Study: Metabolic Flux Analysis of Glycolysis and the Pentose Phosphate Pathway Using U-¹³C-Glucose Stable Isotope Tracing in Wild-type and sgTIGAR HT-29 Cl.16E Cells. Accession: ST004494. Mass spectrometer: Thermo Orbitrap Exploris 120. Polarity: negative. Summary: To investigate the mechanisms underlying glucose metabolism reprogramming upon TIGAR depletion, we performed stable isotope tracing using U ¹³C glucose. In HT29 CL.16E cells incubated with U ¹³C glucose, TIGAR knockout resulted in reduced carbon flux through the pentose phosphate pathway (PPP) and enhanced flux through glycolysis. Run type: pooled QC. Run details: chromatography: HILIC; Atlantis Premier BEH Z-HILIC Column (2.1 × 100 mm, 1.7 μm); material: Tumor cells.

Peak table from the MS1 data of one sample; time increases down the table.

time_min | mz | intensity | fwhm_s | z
4.35 | 196.9943 | 8.4e4 | 3 | -
4.36 | 223.0386 | 1.4e5 | 3 | -
4.36 | 304.9668 | 7.6e4 | 3 | -
4.36 | 222.9850 | 7.0e4 | 3 | -
4.36 | 386.9458 | 3.9e4 | 3 | -
4.37 | 181.0288 | 1.4e5 | 3 | -
4.37 | 345.0156 | 2.0e5 | 15 | -
4.37 | 285.0262 | 4.9e4 | 9 | -
4.37 | 337.2360 | 3.9e4 | 9 | -
4.38 | 283.0283 | 2.3e5 | 17 | -
4.39 | 263.0122 | 2.1e5 | 16 | -
4.39 | 242.0794 | 5.3e4 | 3 | -
4.39 | 181.0094 | 4.0e4 | 10 | -
4.39 | 320.9974 | 2.6e4 | 7 | -
4.40 | 161.0217 | 1.0e5 | 1 | -
4.40 | 160.0376 | 8.9e4 | 2 | -
4.40 | 231.0483 | 6.6e4 | 3 | -
4.40 | 381.0091 | 2.5e4 | 7 | -
4.40 | 334.0492 | 2.2e4 | 6 | -
4.40 | 166.0344 | 1.2e5 | 8 | -
4.40 | 246.9811 | 6.7e4 | 15 | -
4.40 | 209.0795 | 4.4e4 | 3 | -
4.40 | 291.0828 | 2.4e4 | 2 | -
4.40 | 223.0468 | 2.2e4 | 3 | -
4.41 | 328.0448 | 1.1e5 | 7 | -
4.41 | 187.0975 | 8.2e4 | 4 | -
4.41 | 387.0686 | 3.7e4 | 3 | -
4.41 | 156.9907 | 2.9e4 | 7 | -
4.43 | 351.0666 | 4.3e4 | 6 | -
4.43 | 244.9851 | 2.1e4 | 7 | -
4.44 | 182.0436 | 3.5e4 | 4 | -
4.44 | 299.1227 | 2.4e4 | 3 | -
4.45 | 390.0005 | 9.3e4 | 13 | -
4.45 | 217.1191 | 3.1e4 | 3 | -
4.46 | 253.0803 | 2.2e4 | 3 | -
4.47 | 225.9944 | 2.3e5 | 12 | 1
4.47 | 171.0775 | 4.0e4 | 9 | -
4.47 | 212.0653 | 2.6e4 | 3 | -
4.47 | 307.9978 | 9.6e4 | 15 | -
4.47 | 194.9887 | 5.1e4 | 7 | -
4.47 | 351.1423 | 2.1e4 | 5 | -
4.48 | 234.9758 | 4.6e4 | 9 | -
4.48 | 375.1788 | 2.6e4 | 7 | -
4.48 | 243.0487 | 2.5e4 | 3 | -
4.49 | 335.1478 | 8.6e4 | 10 | 1
4.49 | 376.1185 | 7.2e4 | 3 | 1
4.49 | 160.0376 | 6.7e4 | 2 | -
4.49 | 153.0169 | 4.3e4 | 5 | -
4.49 | 227.0736 | 2.7e4 | 2 | -
4.49 | 157.0395 | 2.2e4 | 2 | -
4.50 | 302.0376 | 4.7e4 | 3 | -
4.50 | 398.1002 | 2.5e4 | 3 | -
4.50 | 281.0879 | 2.1e4 | 5 | -
4.50 | 251.0124 | 2.0e4 | 8 | -
4.50 | 187.0976 | 1.5e5 | 3 | 1
4.50 | 235.9736 | 9.9e4 | 22 | -
4.50 | 209.0794 | 7.0e4 | 3 | -
4.50 | 265.0751 | 4.2e4 | 5 | -
4.50 | 228.0640 | 3.0e4 | 2 | -
4.50 | 287.9946 | 2.5e4 | 4 | -
4.50 | 291.0826 | 2.4e4 | 2 | -
4.50 | 365.1116 | 2.2e4 | 5 | -
4.51 | 302.0646 | 1.4e5 | 2 | 1
4.51 | 166.9837 | 7.5e4 | 9 | -
4.51 | 315.0963 | 5.0e4 | 4 | -
4.51 | 280.1555 | 3.6e4 | 10 | -
4.51 | 208.1193 | 2.4e4 | 4 | -
4.51 | 235.1216 | 2.2e4 | 6 | -
4.52 | 238.0310 | 2.4e5 | 4 | -
4.52 | 320.0339 | 1.5e5 | 4 | 1
4.52 | 290.0882 | 1.1e5 | 3 | -
4.52 | 222.0303 | 1.0e5 | 3 | -
4.52 | 230.0643 | 5.2e4 | 6 | -
4.52 | 382.1732 | 4.5e4 | 4 | -
4.52 | 172.0629 | 4.4e4 | 11 | -
4.52 | 276.0699 | 3.6e4 | 5 | -
4.52 | 356.1574 | 3.3e4 | 4 | -
4.52 | 341.0550 | 2.4e4 | 3 | -
4.52 | 331.1623 | 2.1e4 | 5 | -
4.53 | 299.0077 | 1.0e5 | 4 | -
4.53 | 336.0913 | 9.8e4 | 3 | -
4.53 | 186.0384 | 8.5e4 | 3 | -
4.53 | 280.9972 | 8.4e4 | 3 | -
4.53 | 192.0879 | 5.9e4 | 2 | -
4.53 | 277.0540 | 5.3e4 | 4 | -
4.53 | 270.1348 | 5.1e4 | 68 | -
4.53 | 262.0933 | 4.9e4 | 3 | -
4.53 | 350.1582 | 4.7e4 | 3 | -
4.53 | 291.0911 | 4.0e4 | 5 | -
4.53 | 174.0019 | 3.8e4 | 5 | -
4.53 | 178.0722 | 3.6e4 | 5 | -
4.53 | 323.0442 | 3.4e4 | 3 | -
4.53 | 306.0812 | 3.4e4 | 8 | -
4.53 | 360.0264 | 3.1e4 | 5 | -
4.53 | 216.0619 | 2.7e4 | 2 | -
4.53 | 204.0258 | 2.4e4 | 8 | -
4.53 | 295.9897 | 2.2e4 | 3 | -
4.53 | 375.0375 | 2.2e4 | 3 | -
4.53 | 358.9749 | 2.1e4 | 2 | -
4.53 | 163.0613 | 2.1e4 | 4 | -
4.54 | 295.1023 | 2.1e5 | 4 | 1
4.54 | 256.9610 | 1.7e5 | 3 | -
4.54 | 161.0455 | 1.5e5 | 5 | 1
4.54 | 335.0447 | 1.3e5 | 3 | -
4.54 | 253.0417 | 1.3e5 | 3 | -
4.54 | 198.9912 | 1.2e5 | 3 | -
4.54 | 181.0717 | 9.6e4 | 5 | -
4.54 | 216.0364 | 9.0e4 | 4 | -
4.54 | 159.0299 | 8.8e4 | 4 | -
4.54 | 220.0076 | 8.2e4 | 7 | -
4.54 | 350.0556 | 6.1e4 | 2 | -
4.54 | 179.9832 | 5.7e4 | 3 | -
4.54 | 190.9633 | 3.8e4 | 3 | -
4.54 | 268.9978 | 3.4e4 | 3 | -
4.54 | 257.9608 | 3.0e4 | 2 | -
4.54 | 202.0730 | 2.6e4 | 4 | -
4.54 | 172.0359 | 2.6e4 | 2 | -
4.54 | 311.1499 | 2.5e4 | 5 | -
4.54 | 384.1511 | 2.3e4 | 5 | -
4.54 | 254.1481 | 2.3e4 | 2 | -
4.54 | 209.9997 | 2.2e4 | 3 | -
4.54 | 358.0630 | 2.1e4 | 3 | -
4.54 | 242.9842 | 2.1e4 | 3 | -
4.54 | 342.0570 | 1.9e5 | 2 | -
4.54 | 232.9247 | 1.7e5 | 4 | -
4.54 | 330.0207 | 1.5e5 | 2 | -
4.54 | 298.1296 | 1.3e5 | 9 | 1
4.54 | 197.9934 | 1.3e5 | 3 | 1
4.54 | 327.0461 | 1.1e5 | 3 | -
4.54 | 156.9442 | 1.1e5 | 3 | -
4.54 | 173.9575 | 1.0e5 | 3 | 1
4.54 | 174.9547 | 7.4e4 | 3 | -
4.54 | 377.0856 | 7.0e4 | 4 | -
4.54 | 386.0833 | 5.5e4 | 2 | -
4.54 | 268.0529 | 4.8e4 | 2 | -
4.54 | 269.1394 | 4.7e4 | 8 | 1
4.54 | 379.0828 | 4.0e4 | 3 | -
4.54 | 232.0142 | 3.8e4 | 4 | -
4.54 | 278.0233 | 3.1e4 | 4 | -
4.54 | 300.0393 | 3.0e4 | 4 | -
4.54 | 329.1466 | 2.9e4 | 3 | -
4.54 | 180.0666 | 2.8e4 | 6 | -
4.54 | 211.9688 | 2.6e4 | 2 | -
4.54 | 273.0584 | 2.5e4 | 3 | -
4.54 | 177.9431 | 2.5e4 | 3 | -
4.54 | 233.9242 | 2.4e4 | 6 | -
4.54 | 308.0154 | 2.3e4 | 2 | -
4.54 | 220.0826 | 2.2e4 | 3 | -
4.54 | 204.9767 | 2.0e4 | 2 | -
4.55 | 293.0044 | 1.1e5 | 3 | 1
4.55 | 265.1479 | 4.7e4 | 7 | -
4.55 | 338.1220 | 3.6e4 | 6 | -
4.55 | 309.1723 | 2.8e4 | 8 | -
4.55 | 166.0180 | 2.6e4 | 3 | -
4.55 | 375.0069 | 2.6e4 | 3 | -
4.55 | 349.0602 | 2.4e4 | 3 | -
4.55 | 208.9848 | 2.1e4 | 4 | -
4.56 | 229.0806 | 1.0e5 | 4 | -
4.56 | 199.0698 | 4.6e4 | 2 | -
4.56 | 252.0468 | 3.1e4 | 3 | -
4.56 | 334.0500 | 2.2e4 | 2 | -
4.57 | 256.0915 | 1.6e5 | 2 | -
4.57 | 332.0826 | 1.3e5 | 3 | -
4.57 | 269.0878 | 1.1e5 | 3 | -
4.57 | 305.0646 | 4.7e4 | 3 | -
4.57 | 265.0916 | 2.9e4 | 3 | -
4.58 | 363.1018 | 8.3e4 | 3 | -
4.58 | 257.0753 | 4.4e4 | 3 | -
4.58 | 287.1359 | 4.2e4 | 3 | -
4.58 | 264.0577 | 2.4e4 | 3 | -
4.58 | 249.0469 | 1.8e5 | 4 | 1
4.58 | 212.0287 | 1.1e5 | 3 | -
4.58 | 231.0363 | 4.5e4 | 3 | -
4.58 | 246.0136 | 4.4e4 | 3 | -
4.58 | 189.0892 | 3.6e4 | 16 | -
4.58 | 150.0173 | 3.2e4 | 3 | -
4.58 | 205.0174 | 2.8e4 | 4 | -
4.58 | 303.0810 | 2.6e4 | 3 | -
4.58 | 333.0912 | 2.5e4 | 3 | -
4.59 | 331.0500 | 1.1e5 | 3 | 1
4.59 | 391.0710 | 1.0e5 | 4 | 1
4.59 | 309.0680 | 9.2e4 | 4 | 1
4.59 | 395.1159 | 3.5e4 | 2 | -
4.60 | 224.0226 | 6.4e4 | 7 | -
4.61 | 288.9789 | 2.1e4 | 2 | -
4.61 | 157.0394 | 2.0e4 | 2 | -
4.61 | 184.9841 | 2.0e4 | 3 | -
4.61 | 306.0265 | 1.1e5 | 7 | 1
4.62 | 263.0125 | 7.2e4 | 6 | -
4.63 | 260.0234 | 5.9e4 | 3 | -
4.63 | 246.9811 | 5.5e4 | 6 | -
4.63 | 328.9841 | 3.9e4 | 6 | -
4.63 | 325.1141 | 2.5e4 | 3 | -
4.63 | 225.9946 | 2.1e4 | 6 | -
4.64 | 258.0471 | 6.9e4 | 7 | -
4.64 | 345.0155 | 5.7e4 | 6 | -
4.64 | 236.9527 | 5.1e4 | 4 | -
4.64 | 340.0501 | 2.5e4 | 6 | -
4.64 | 272.8832 | 2.2e4 | 6 | -
4.65 | 194.9059 | 2.2e5 | 8 | -
4.65 | 160.9355 | 1.4e5 | 3 | -
4.65 | 158.9391 | 1.3e5 | 16 | -
4.65 | 195.9057 | 3.3e4 | 6 | -
4.65 | 365.0315 | 3.2e4 | 7 | -
4.66 | 159.9391 | 5.2e4 | 3 | -
4.66 | 213.0171 | 2.5e4 | 6 | -
4.66 | 201.0880 | 9.9e4 | 2 | -
4.66 | 378.1517 | 9.8e4 | 3 | 1
4.66 | 260.0499 | 4.8e4 | 2 | -
4.66 | 211.1340 | 4.6e4 | 57 | -
4.66 | 348.0872 | 3.4e4 | 3 | -
4.66 | 201.0991 | 3.3e4 | 2 | -
4.66 | 166.0180 | 2.3e4 | 5 | -
4.66 | 282.2520 | 2.2e4 | 63 | -
4.67 | 234.9989 | 2.1e5 | 4 | -
4.67 | 322.1132 | 1.7e5 | 3 | 1
4.67 | 175.0724 | 1.4e5 | 2 | -
4.67 | 286.1019 | 1.3e5 | 3 | -
4.67 | 173.0931 | 8.1e4 | 3 | -
4.67 | 164.0717 | 6.7e4 | 83 | -
4.67 | 236.0653 | 6.7e4 | 12 | -
4.67 | 249.0163 | 5.7e4 | 3 | -
4.67 | 338.9842 | 3.2e4 | 5 | -
4.67 | 315.1674 | 3.1e4 | 2 | -
4.67 | 336.0913 | 3.1e4 | 3 | 1
4.67 | 372.1024 | 3.0e4 | 4 | -
4.67 | 192.9883 | 2.9e4 | 4 | -
4.67 | 279.2330 | 2.9e4 | 75 | -
4.67 | 217.0332 | 2.3e4 | 2 | -
4.68 | 253.0094 | 2.4e5 | 4 | -
4.68 | 164.0387 | 1.7e5 | 3 | -
4.68 | 155.0596 | 1.7e5 | 4 | -
4.68 | 259.0129 | 1.4e5 | 3 | -
4.68 | 274.9913 | 1.1e5 | 4 | -
4.68 | 356.9943 | 6.6e4 | 5 | -
4.68 | 399.0048 | 5.8e4 | 4 | -
4.68 | 190.0722 | 4.8e4 | 3 | -
4.68 | 193.0871 | 4.5e4 | 16 | -
4.68 | 236.1055 | 4.0e4 | 5 | -
4.68 | 279.0251 | 3.9e4 | 4 | -
4.68 | 210.1580 | 3.5e4 | 6 | -
4.68 | 242.3332 | 3.4e4 | 4 | -
4.68 | 157.0519 | 3.0e4 | 17 | -
4.68 | 174.9778 | 2.4e4 | 4 | -
4.68 | 254.1399 | 2.3e4 | 27 | -
4.68 | 207.0445 | 2.2e4 | 4 | -
4.69 | 197.0220 | 2.2e5 | 3 | 1
4.69 | 375.1536 | 1.9e5 | 3 | 1
4.69 | 253.1445 | 1.4e5 | 5 | 1
4.69 | 324.0828 | 1.3e5 | 3 | -
4.69 | 251.0971 | 1.1e5 | 4 | -
4.69 | 185.0220 | 1.1e5 | 3 | -
4.69 | 281.1072 | 1.1e5 | 4 | 1
4.69 | 292.0730 | 9.5e4 | 3 | -
4.69 | 201.0711 | 9.2e4 | 5 | 1
4.69 | 170.0573 | 7.6e4 | 5 | -
4.69 | 178.0721 | 7.5e4 | 4 | -
4.69 | 302.1008 | 6.5e4 | 2 | -
4.69 | 213.0492 | 5.3e4 | 3 | -
4.69 | 271.0007 | 5.0e4 | 14 | -
4.69 | 211.0282 | 4.4e4 | 3 | -
4.69 | 256.0957 | 4.2e4 | 3 | -
4.69 | 331.1272 | 4.0e4 | 3 | -
4.69 | 294.0689 | 3.7e4 | 3 | -
4.69 | 161.0569 | 3.7e4 | 3 | -
4.69 | 241.8232 | 3.1e4 | 4 | -
4.69 | 217.1093 | 2.9e4 | 4 | -
4.69 | 267.0253 | 2.9e4 | 4 | -
4.69 | 167.0116 | 2.7e4 | 2 | -
4.69 | 198.0133 | 2.5e4 | 5 | -
4.69 | 257.0431 | 1.9e5 | 3 | -
4.69 | 203.0869 | 1.5e5 | 5 | -
4.69 | 388.1489 | 1.4e5 | 3 | 1
4.69 | 155.0462 | 1.2e5 | 5 | -
4.69 | 359.1587 | 8.6e4 | 2 | -
4.69 | 293.1758 | 8.3e4 | 6 | 1
4.69 | 285.0815 | 8.0e4 | 3 | -
4.69 | 250.9760 | 5.2e4 | 3 | -
4.69 | 157.0394 | 3.7e4 | 5 | -
4.69 | 159.0425 | 3.5e4 | 4 | -
4.69 | 173.0458 | 3.4e4 | 4 | -
4.69 | 184.9842 | 3.3e4 | 4 | -
4.69 | 160.0264 | 3.1e4 | 3 | -
4.69 | 354.0723 | 2.7e4 | 3 | -
4.69 | 218.0062 | 2.7e4 | 34 | -
4.69 | 187.0613 | 2.7e4 | 3 | -
4.69 | 241.8278 | 2.4e4 | 4 | -
4.69 | 269.2487 | 2.2e4 | 74 | -
4.70 | 209.1547 | 2.1e5 | 6 | -
4.70 | 184.0590 | 2.0e5 | 3 | 1
4.70 | 269.1396 | 5.1e4 | 5 | -
4.70 | 317.0018 | 4.0e4 | 4 | -
4.70 | 250.1449 | 3.3e4 | 77 | -
4.71 | 322.0755 | 1.1e5 | 3 | -
4.71 | 160.0377 | 1.1e5 | 3 | -
4.71 | 161.0217 | 9.8e4 | 3 | -
4.71 | 291.0632 | 7.9e4 | 3 | -
4.71 | 229.0805 | 4.9e4 | 2 | -
4.71 | 240.0599 | 3.3e4 | 3 | -
4.72 | 201.0492 | 1.1e5 | 3 | -
4.72 | 298.0308 | 9.3e4 | 3 | -
4.72 | 232.0568 | 8.7e4 | 3 | -
4.72 | 247.0337 | 8.0e4 | 2 | -
4.72 | 221.0667 | 7.1e4 | 8 | -
4.72 | 292.0642 | 6.9e4 | 2 | -
4.72 | 280.0203 | 6.6e4 | 3 | -
4.72 | 262.0544 | 5.9e4 | 3 | -
4.72 | 209.0456 | 5.2e4 | 11 | -
4.72 | 190.0101 | 2.9e4 | 3 | -
4.72 | 395.0660 | 5.2e4 | 3 | -
4.72 | 293.0868 | 3.9e4 | 4 | -
4.72 | 253.0417 | 3.4e4 | 2 | -
4.72 | 166.9751 | 2.9e4 | 3 | -
4.72 | 303.0692 | 2.5e4 | 5 | -
4.72 | 248.0655 | 2.4e4 | 10 | -
4.72 | 358.0845 | 2.0e4 | 2 | -
4.73 | 377.0856 | 2.3e5 | 7 | 1
4.73 | 161.9940 | 1.1e5 | 3 | -
4.73 | 350.0444 | 6.0e4 | 5 | -
4.73 | 217.0643 | 4.9e4 | 3 | -
4.73 | 163.9910 | 4.0e4 | 4 | -
4.73 | 313.0627 | 3.1e4 | 2 | -
4.73 | 335.0446 | 2.5e4 | 2 | -
4.74 | 290.0235 | 9.5e4 | 4 | -
4.74 | 208.0203 | 7.6e4 | 4 | -
4.74 | 161.0218 | 6.3e4 | 2 | -
4.74 | 268.0415 | 5.9e4 | 4 | -
4.75 | 194.9059 | 2.3e5 | 3 | -
4.75 | 341.1089 | 4.7e4 | 4 | -
4.75 | 372.0263 | 3.6e4 | 6 | -
4.75 | 195.9059 | 3.3e4 | 4 | -
4.76 | 272.8833 | 2.9e4 | 3 | -
4.76 | 270.0471 | 2.2e4 | 9 | -
4.76 | 236.9528 | 2.2e4 | 3 | -
4.76 | 214.0334 | 3.5e4 | 3 | -
4.76 | 191.0674 | 2.4e4 | 3 | -
4.77 | 325.0888 | 5.4e4 | 6 | -
4.78 | 390.1019 | 1.6e5 | 3 | 1
4.78 | 393.0765 | 1.2e5 | 3 | 1
4.78 | 330.0809 | 8.2e4 | 3 | -
4.78 | 362.1067 | 6.4e4 | 3 | -
4.78 | 365.0814 | 4.3e4 | 3 | -
4.78 | 210.0384 | 4.2e4 | 3 | -
4.78 | 171.9864 | 2.7e4 | 4 | -
4.78 | 236.1140 | 2.7e4 | 3 | -
4.78 | 173.0935 | 2.6e4 | 3 | -
4.79 | 220.0829 | 1.4e5 | 3 | -
4.79 | 169.0119 | 9.9e4 | 3 | -
4.79 | 236.0778 | 6.4e4 | 2 | -
4.79 | 166.0622 | 4.1e4 | 4 | -
4.79 | 256.0594 | 3.1e4 | 4 | -
4.79 | 224.0284 | 2.7e4 | 58 | -
4.79 | 218.0672 | 2.6e4 | 2 | -
4.79 | 340.0502 | 2.4e4 | 16 | -
4.79 | 273.1344 | 2.0e4 | 12 | -
4.80 | 203.0868 | 1.6e5 | 3 | -
4.80 | 193.0356 | 1.0e5 | 3 | -
4.80 | 366.1091 | 9.4e4 | 3 | -
4.80 | 284.0989 | 8.5e4 | 3 | -
4.80 | 253.0565 | 7.4e4 | 3 | -
4.80 | 221.0122 | 6.0e4 | 3 | -
4.80 | 205.0525 | 5.3e4 | 3 | -
4.80 | 249.1093 | 4.4e4 | 3 | -
4.80 | 225.0618 | 4.1e4 | 3 | -
4.80 | 178.0725 | 4.1e4 | 3 | -
4.80 | 282.0654 | 3.1e4 | 6 | -
4.80 | 157.1235 | 2.8e4 | 78 | -
4.80 | 166.0183 | 2.7e4 | 3 | -
4.80 | 171.0776 | 2.5e4 | 3 | -
4.80 | 162.0536 | 2.4e4 | 3 | -
4.80 | 261.0594 | 2.1e4 | 4 | -
4.80 | 201.0712 | 8.1e4 | 3 | -
4.80 | 318.9798 | 3.6e4 | 60 | -
4.80 | 222.0619 | 3.3e4 | 3 | -
4.80 | 388.0294 | 3.2e4 | 21 | -
4.80 | 216.0990 | 3.2e4 | 2 | -
4.80 | 233.1547 | 3.2e4 | 56 | -
4.80 | 312.0702 | 3.1e4 | 3 | -
4.80 | 298.1144 | 2.3e4 | 3 | -
4.81 | 241.1446 | 4.0e4 | 25 | -
4.81 | 262.0933 | 3.0e4 | 7 | -
4.82 | 278.9814 | 2.2e5 | 3 | 1
4.82 | 365.0513 | 5.3e4 | 30 | -
4.83 | 242.9601 | 3.0e4 | 4 | -
4.84 | 160.9355 | 5.8e4 | 5 | -
4.84 | 159.9393 | 3.0e4 | 5 | -
4.84 | 218.9423 | 2.0e4 | 29 | -
4.85 | 241.0120 | 1.7e5 | 3 | 1
4.85 | 326.0917 | 2.6e4 | 4 | -
4.86 | 362.1069 | 9.8e4 | 3 | 1
4.86 | 365.0813 | 8.6e4 | 3 | 1
4.86 | 286.0603 | 5.3e4 | 4 | -
4.86 | 198.0747 | 4.4e4 | 3 | -
4.86 | 384.0891 | 2.9e4 | 3 | -
4.86 | 299.0061 | 2.3e4 | 36 | -
4.87 | 199.9693 | 2.1e4 | 4 | -
4.89 | 232.9247 | 3.6e4 | 16 | -
4.90 | 328.9844 | 5.2e4 | 21 | -
4.90 | 196.9944 | 4.3e4 | 18 | -
4.91 | 236.9529 | 7.1e4 | 16 | -
